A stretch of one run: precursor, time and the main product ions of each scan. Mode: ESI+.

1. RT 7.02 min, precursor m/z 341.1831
strong (>30%): 107.084 149.131 209.152 259.221 262.151 293.213 299.201 303.228 305.249 319.182
medium (5-30%): 105.069 150.095 181.122 306.249

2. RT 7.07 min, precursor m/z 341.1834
strong (>30%): 147.112 151.067 305.245 306.255 316.200 339.144 339.193
medium (5-30%): 94.064 105.068 127.113 157.099 163.085 259.205 286.194

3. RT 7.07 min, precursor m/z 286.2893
strong (>30%): 159.138 187.151 191.184 201.173 272.988 284.329
medium (5-30%): 113.135 127.145 144.101 171.018 211.067 241.158 247.136 271.163

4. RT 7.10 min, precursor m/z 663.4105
strong (>30%): 345.239
medium (5-30%): 341.206 342.210 346.242
weak (<5%): 167.106 169.051 270.972 275.178 295.186 297.240 339.190 341.291 343.219 518.316

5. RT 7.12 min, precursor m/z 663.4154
strong (>30%): 345.239
medium (5-30%): 341.205 342.207 343.222 346.241
weak (<5%): 163.111 210.778 237.164 327.301 339.187 343.182 344.227 346.292 405.206

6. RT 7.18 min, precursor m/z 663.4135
strong (>30%): 345.240
medium (5-30%): 115.078 219.144 298.347 317.209 319.204 320.230 341.205 343.225 345.196 346.250 369.234 444.926 628.412

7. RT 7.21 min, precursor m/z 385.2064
strong (>30%): 339.192
medium (5-30%): 181.083 257.151 258.157 298.191 299.189 309.194 327.192 340.196 341.200 356.199 367.223 368.230 383.220

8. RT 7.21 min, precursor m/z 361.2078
strong (>30%): 129.097 133.065 144.094 145.099 149.096 179.106 193.117 208.123 211.107 237.153 274.190 335.031 346.223 359.219

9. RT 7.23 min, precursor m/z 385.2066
strong (>30%): 339.193
medium (5-30%): 257.151 313.174 340.199 367.225 368.228
weak (<5%): 123.042 181.079 217.115 269.152 309.182 311.198 328.198 338.183

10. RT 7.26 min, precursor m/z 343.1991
strong (>30%): 137.142 149.095 183.112 195.115 197.133 199.113 209.130 215.142 253.189 275.162 287.207 327.230 341.211 341.265

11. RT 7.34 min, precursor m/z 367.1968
strong (>30%): 107.086 213.127 225.139 227.144 241.072 260.216 275.198 300.191 301.210 303.234 304.137 310.225 321.236 365.268

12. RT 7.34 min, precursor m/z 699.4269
strong (>30%): 275.163 361.236
medium (5-30%): 234.158 315.194 343.225 362.240
weak (<5%): 276.164 292.164 344.230 359.224 360.227 363.239

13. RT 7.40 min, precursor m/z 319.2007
strong (>30%): 133.100 219.174 239.179 275.201 303.234 317.209
medium (5-30%): 105.072 177.124 185.131 203.141 209.161 257.187 276.203 317.168

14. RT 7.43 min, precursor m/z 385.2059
strong (>30%): 219.100 259.131
medium (5-30%): 137.063 181.088 191.099 220.104 233.153 253.162 260.129 281.195 328.239 338.193 367.221 383.248

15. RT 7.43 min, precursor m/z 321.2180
strong (>30%): 219.174 275.201 319.226
medium (5-30%): 95.084 105.071 131.085 145.102 147.118 185.133 203.142 220.178 257.190 276.204 303.234

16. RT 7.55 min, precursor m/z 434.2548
strong (>30%): 146.100 157.115 191.072 207.105 210.187 229.968 343.213 349.270 374.264 381.193 396.231 410.104 431.182 432.741

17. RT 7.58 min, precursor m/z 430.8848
strong (>30%): 199.164 226.953 276.941 285.182 311.298 313.169 364.992 374.265 375.278 387.300 410.237 413.267 429.267 429.319

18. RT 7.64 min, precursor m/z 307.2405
strong (>30%): 109.101 123.117 137.132 145.100 149.134 161.130 163.148 173.133 177.126 187.147 243.211 261.224 305.157
medium (5-30%): 165.126

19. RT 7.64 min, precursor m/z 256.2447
strong (>30%): 117.954 144.135 158.156 183.915 185.107 197.133 254.220

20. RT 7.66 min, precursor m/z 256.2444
strong (>30%): 59.023 129.093 178.115 183.117 187.039 188.096 189.096 196.065 201.161 215.209 235.095 236.158 248.019 254.251

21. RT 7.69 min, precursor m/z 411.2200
strong (>30%): 347.260 365.207 366.211
medium (5-30%): 203.100 283.165 295.164 307.192 335.206 353.211 364.193 367.216 391.221 393.245 409.233

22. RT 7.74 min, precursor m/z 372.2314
strong (>30%): 129.072 145.104 177.118 229.166 258.111 285.013 294.940 301.934 309.202 348.139 367.223 368.232 369.232 369.260

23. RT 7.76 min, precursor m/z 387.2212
strong (>30%): 217.120 258.159 299.161 369.236
medium (5-30%): 191.105 204.106 220.141 261.148 275.165 300.162 309.202 370.241 385.236 385.266

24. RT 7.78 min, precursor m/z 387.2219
strong (>30%): 299.162
medium (5-30%): 217.119 258.159 260.173 275.168 287.162 300.166 301.177 369.239 370.248
weak (<5%): 171.117 181.084 218.122 261.150

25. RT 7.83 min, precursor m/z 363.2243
strong (>30%): 275.163
medium (5-30%): 223.131 234.160 247.167 259.204 274.155 276.166 345.240 346.245
weak (<5%): 121.024 233.150 245.151 263.163 322.276

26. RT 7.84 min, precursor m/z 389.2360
strong (>30%): 149.025 179.115 203.101 204.113 217.140 219.073 221.157 257.147 299.170 309.199 323.280 371.252 387.201 387.252

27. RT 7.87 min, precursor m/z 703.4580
strong (>30%): 363.252
medium (5-30%): 175.110 223.129 235.129 275.163 292.169 345.243 346.247 364.254 365.257
weak (<5%): 226.953 245.152 274.154 276.167

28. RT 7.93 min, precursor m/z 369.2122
strong (>30%): 103.004 130.076 132.089 139.136 171.031 188.134 197.105 201.159 237.158 297.079 304.907 327.179 349.294 367.223

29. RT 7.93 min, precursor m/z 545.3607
strong (>30%): 206.090 210.111 275.178 279.122 307.225 320.926 392.929 458.319 474.344 475.224 477.299 527.409 542.827 543.347

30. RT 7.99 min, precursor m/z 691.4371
strong (>30%): 345.240 369.239
medium (5-30%): 123.119 165.127 201.139 309.902 315.125 339.218 346.244 348.221 370.243 370.302 371.252 619.417

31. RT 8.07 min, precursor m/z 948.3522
strong (>30%): 135.002 175.116 233.165 345.238 413.264 673.271 778.273 847.354 847.407 849.372 916.451 930.411 931.396 944.512

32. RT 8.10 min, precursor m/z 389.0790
strong (>30%): 131.088 133.097 167.071 179.069 180.068 255.165 309.181 345.246 369.234 374.251 387.246
medium (5-30%): 159.115 245.107 260.129

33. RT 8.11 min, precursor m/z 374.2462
strong (>30%): 131.094 142.075 145.099 167.078 171.111 203.020 220.941 241.186 257.153 285.229 300.032 304.261 355.256 356.271

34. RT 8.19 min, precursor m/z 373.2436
strong (>30%): 119.084 190.140 206.923 223.194 287.174 295.224 327.228 334.202 355.258 371.253
medium (5-30%): 117.076 175.113 193.118 316.165

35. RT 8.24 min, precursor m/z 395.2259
strong (>30%): 323.205 351.233 393.209 393.251
medium (5-30%): 145.104 205.997 250.879 262.929 263.171 319.275 331.850 334.206 351.124 357.200

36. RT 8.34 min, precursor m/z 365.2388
strong (>30%): 263.162
medium (5-30%): 149.092 165.092 222.078 222.162 237.145 249.148 251.165 264.165 277.177 289.181 320.270 347.259 363.287

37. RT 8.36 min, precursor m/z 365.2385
strong (>30%): 263.164 264.165
medium (5-30%): 149.093 158.965 193.120 222.160 226.955 237.142 251.153 265.172 291.195 320.253 347.257 348.260

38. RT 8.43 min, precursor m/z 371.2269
strong (>30%): 369.241
medium (5-30%): 107.088 135.111 172.957 225.157 226.954 231.177 293.180 320.228 327.230 351.146 367.242 368.314 369.427

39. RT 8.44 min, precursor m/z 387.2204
strong (>30%): 327.231
medium (5-30%): 134.984 149.022 197.038 205.055 215.895 259.136 261.135 285.175 306.247 328.240 346.286 349.176 384.361

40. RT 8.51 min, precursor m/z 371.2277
strong (>30%): 369.241 369.270
medium (5-30%): 125.058 135.005 159.126 231.180 240.103 259.132 263.300 281.181 296.309 310.194 327.249 332.361

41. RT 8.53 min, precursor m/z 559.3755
strong (>30%): 209.149 217.052 220.932 268.963 286.989 300.732 336.165 338.976 343.216 443.275 511.334 529.309 539.011 551.366

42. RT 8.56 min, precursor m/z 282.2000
strong (>30%): 134.095 135.116 185.137 280.211
medium (5-30%): 109.095 163.114 210.124 211.127 212.141 215.919 216.920 221.228 242.253 254.979

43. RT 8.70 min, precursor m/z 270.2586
strong (>30%): 124.992 158.960 197.122 199.099 201.188 209.138 213.953 219.085 227.183 229.212 240.152 253.102

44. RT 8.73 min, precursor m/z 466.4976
strong (>30%): 130.049 214.260 243.286 256.179 260.040 265.962 309.140 310.054 316.158 392.292 426.159 436.158 463.288 463.806

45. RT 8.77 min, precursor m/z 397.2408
strong (>30%): 107.970 125.136 149.056 189.028 226.949 231.080 332.179 342.145 354.235 355.262 356.336 357.140 358.156 394.222

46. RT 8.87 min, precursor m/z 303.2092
strong (>30%): 117.071 131.085 145.100 187.108 201.126 213.165 216.187 229.193 235.169 247.170 257.190 258.197 301.127 301.210

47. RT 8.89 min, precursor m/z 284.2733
strong (>30%): 117.067 160.132 200.148 214.087 227.024 236.122 238.912 261.087 281.282 282.140 282.284

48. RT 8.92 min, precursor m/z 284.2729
strong (>30%): 111.078 125.092 131.086 135.124 144.133 202.169 215.896 216.923 229.206 249.187 261.071 265.257 268.149 282.204

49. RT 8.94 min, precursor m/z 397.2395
strong (>30%): 327.230 395.256
medium (5-30%): 128.062 201.888 203.182 243.178 259.915 274.948 329.227 332.198 333.018 335.291 387.931 394.147

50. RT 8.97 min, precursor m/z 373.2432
strong (>30%): 105.070 126.106 131.101 137.093 153.093 156.094 203.185 204.958 235.153 268.002 288.920 305.255 311.250 371.251

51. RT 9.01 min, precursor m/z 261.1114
strong (>30%): 106.073 131.006 135.118 158.109 173.137 212.144 220.938 225.172 242.065 259.083 259.110 259.171 259.197 259.280

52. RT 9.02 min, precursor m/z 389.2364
strong (>30%): 329.244
medium (5-30%): 48.908 109.103 125.094 223.164 233.226 281.134 311.186 324.182 327.374 330.249 331.175 331.247 371.244

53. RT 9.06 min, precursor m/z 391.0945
strong (>30%): 311.204 329.245 330.243
medium (5-30%): 92.056 104.042 119.086 167.039 175.143 184.890 279.200 333.181 333.219 388.275 389.256

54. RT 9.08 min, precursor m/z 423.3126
strong (>30%): 119.084 217.145 220.935 226.951 287.154 325.655 349.217 360.233 363.362 365.158 375.307 378.226 420.276 421.279

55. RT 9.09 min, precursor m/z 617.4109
strong (>30%): 135.002 226.951 231.146 245.101 263.122 304.112 309.979 381.299 408.031 437.937 480.723 513.202 549.360 609.406

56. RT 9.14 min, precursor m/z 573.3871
strong (>30%): 97.992 131.975 181.120 233.159 264.929 344.792 362.927 387.245 420.871 437.189 441.308 539.311 540.356 571.429

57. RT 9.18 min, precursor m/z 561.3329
strong (>30%): 315.192 515.366 516.372
medium (5-30%): 303.235 316.194 343.226 344.223 345.237 346.245 356.778 361.234 363.157 375.318 517.371

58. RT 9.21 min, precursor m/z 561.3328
strong (>30%): 315.192 515.368 516.375
medium (5-30%): 173.095 239.124 241.136 275.160 288.917 316.195 343.225 344.231 345.237 361.242 365.269

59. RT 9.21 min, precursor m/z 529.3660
strong (>30%): 158.965 170.961 173.085 225.997 229.061 239.163 251.124 331.063 474.401 491.028 496.807 509.984 526.299 527.289

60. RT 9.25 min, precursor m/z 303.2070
strong (>30%): 97.065 117.065 123.082 149.020 153.071 210.103 214.195 220.932 241.195 259.203 278.785 283.150 284.177 301.127

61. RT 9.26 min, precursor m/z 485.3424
strong (>30%): 158.966 188.100 189.056 273.186 280.878 430.934 441.300 469.320 482.278 482.529 483.222 483.532
medium (5-30%): 135.000 442.333

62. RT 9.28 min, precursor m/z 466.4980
strong (>30%): 118.129 167.012 177.110 194.933 270.322 305.165 330.249 385.188 386.275 392.233 416.361 429.341 429.395 443.715

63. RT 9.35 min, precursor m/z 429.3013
strong (>30%): 226.950 231.132 245.115 311.293
medium (5-30%): 179.101 232.142 233.132 289.212 317.171 317.204 353.242 367.265 385.228 427.293

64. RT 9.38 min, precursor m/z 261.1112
strong (>30%): 93.073 134.942 143.098 199.138 230.146 259.079 259.129 259.282

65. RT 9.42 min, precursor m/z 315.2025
strong (>30%): 190.088 207.111 248.141 256.200 258.191 267.132 271.138 293.278 296.897 297.203 312.331 313.210 313.247 313.309

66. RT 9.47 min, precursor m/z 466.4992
strong (>30%): 130.067 200.976 214.256 226.958 242.289 278.127 375.850 407.276 408.207 409.202 410.216 426.127 463.298 464.312

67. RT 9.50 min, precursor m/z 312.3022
strong (>30%): 156.129 158.963 176.039 199.100 213.142 217.207 230.043 275.208 309.199 310.214 310.309

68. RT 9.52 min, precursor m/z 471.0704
strong (>30%): 116.052 128.146 172.115 173.119 268.026 431.348
medium (5-30%): 121.105 177.089 286.040 287.044 432.353 433.324 451.336 469.295

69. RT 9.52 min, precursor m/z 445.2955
strong (>30%): 333.205
medium (5-30%): 243.060 243.944 289.215 290.217 315.192 334.205 442.307
weak (<5%): 107.969 175.949 184.888 328.234 334.348 443.305

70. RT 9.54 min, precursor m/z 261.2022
strong (>30%): 135.119 159.122 219.099 243.210 259.281
medium (5-30%): 107.093 121.099 147.117 173.136 175.148 177.126 177.166 187.140 188.151

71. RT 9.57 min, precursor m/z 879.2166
strong (>30%): 471.106 473.103
medium (5-30%): 172.116 472.107 474.103 475.097
weak (<5%): 107.971 116.055 128.141 270.980 275.157 286.037 288.033 476.099

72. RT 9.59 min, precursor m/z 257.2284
strong (>30%): 97.102 193.195 211.204 229.215
medium (5-30%): 107.084 109.099 111.117 124.120 137.133 152.149 163.149 194.199 207.143 248.235

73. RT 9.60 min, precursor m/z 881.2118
strong (>30%): 471.104 473.100
medium (5-30%): 116.054 117.056 172.116 268.019 286.035 472.108 474.105 475.095
weak (<5%): 128.148 226.952 288.033 407.003

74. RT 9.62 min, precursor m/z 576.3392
strong (>30%): 140.841 275.162 280.195 311.302 362.931 381.297 421.246 510.767 511.842 529.379 540.842 565.902 573.910 574.428

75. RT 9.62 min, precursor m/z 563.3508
strong (>30%): 275.161 276.165 517.387 518.387
medium (5-30%): 185.893 226.949 289.183 345.238 346.249 347.249 362.931 363.247 484.346 561.314

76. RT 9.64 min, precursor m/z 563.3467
strong (>30%): 275.162 517.388 518.389
medium (5-30%): 226.948 241.148 276.166 345.240 346.242 347.254 362.926 430.909 519.394 521.323 561.329

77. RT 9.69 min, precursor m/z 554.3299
strong (>30%): 116.024 158.961 176.077 211.117 219.109 246.100 274.127 367.193 513.388 543.897 544.885 551.350 551.890 552.366

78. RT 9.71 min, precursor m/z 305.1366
strong (>30%): 107.097 109.102 121.102 123.115 137.132 151.148 179.173 187.151 205.161 237.185 243.215 261.221 303.139 303.225

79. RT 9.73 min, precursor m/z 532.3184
strong (>30%): 158.973 210.917 226.959 232.140 329.906 427.324 455.308 462.043 520.907 521.370 529.390 529.883 530.303 530.393

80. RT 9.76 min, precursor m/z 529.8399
strong (>30%): 166.093 254.152 320.179 329.166 342.267 349.259 380.285 385.372 460.308 465.213 487.246 521.364 521.863 527.396

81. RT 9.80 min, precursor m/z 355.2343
strong (>30%): 112.120 133.100 177.134 189.168 217.087 220.934 245.151 258.255 277.222 288.934 311.119 313.189 343.965 353.259

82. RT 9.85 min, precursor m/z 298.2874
strong (>30%): 229.218 257.248
medium (5-30%): 71.921 93.073 133.095 139.109 158.961 167.140 195.194 209.201 226.150 230.226 258.251 296.209

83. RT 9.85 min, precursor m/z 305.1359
strong (>30%): 135.123 136.024 144.102 173.082 175.109 175.140 191.160 261.236 262.226 266.145 285.912 303.155

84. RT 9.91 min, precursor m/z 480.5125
strong (>30%): 160.084 171.106 197.969 208.146 210.111 256.307 257.150 343.194 352.246 365.189 411.124 441.293 477.318 478.295

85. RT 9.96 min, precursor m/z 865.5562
strong (>30%): 158.963 175.035 176.063 215.040 216.926 235.105 259.924 275.100 336.206 345.247 484.163 771.834 777.582 802.703

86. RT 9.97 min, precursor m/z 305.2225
strong (>30%): 149.020 164.122 187.113 217.202 241.221 243.215 288.113 303.128 303.186

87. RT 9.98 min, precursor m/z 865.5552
strong (>30%): 158.961 163.155 226.951 270.977 336.111 368.231 431.352 446.377 489.889 498.918 531.317 787.847 861.578 863.493

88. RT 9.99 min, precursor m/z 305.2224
strong (>30%): 108.091 113.062 133.105 151.150 210.155 211.004 212.240 260.888 261.232 262.220 272.266 302.755 303.137 303.309

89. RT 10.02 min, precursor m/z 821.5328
strong (>30%): 139.074 226.950 280.904 362.924 410.225 427.295 431.169 477.192 499.330 553.289 597.278 687.436 787.538 796.435

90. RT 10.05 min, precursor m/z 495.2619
strong (>30%): 158.962 219.999 226.951 313.172 362.924 413.263 414.270 426.946 429.350 430.249 492.552 493.226 493.304 493.552

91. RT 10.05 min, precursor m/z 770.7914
strong (>30%): 413.265
medium (5-30%): 158.966 226.950 301.144 302.148 362.931 381.270 414.269 415.264 430.916 431.922 498.905 566.893 634.880

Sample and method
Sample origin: Cyanobacteria
MS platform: maXis
Preparation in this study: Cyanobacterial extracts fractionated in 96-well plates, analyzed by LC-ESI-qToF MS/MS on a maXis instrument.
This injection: method: LC-ESI-qToF MS/MS, maXis
Title: Cyanobacteria
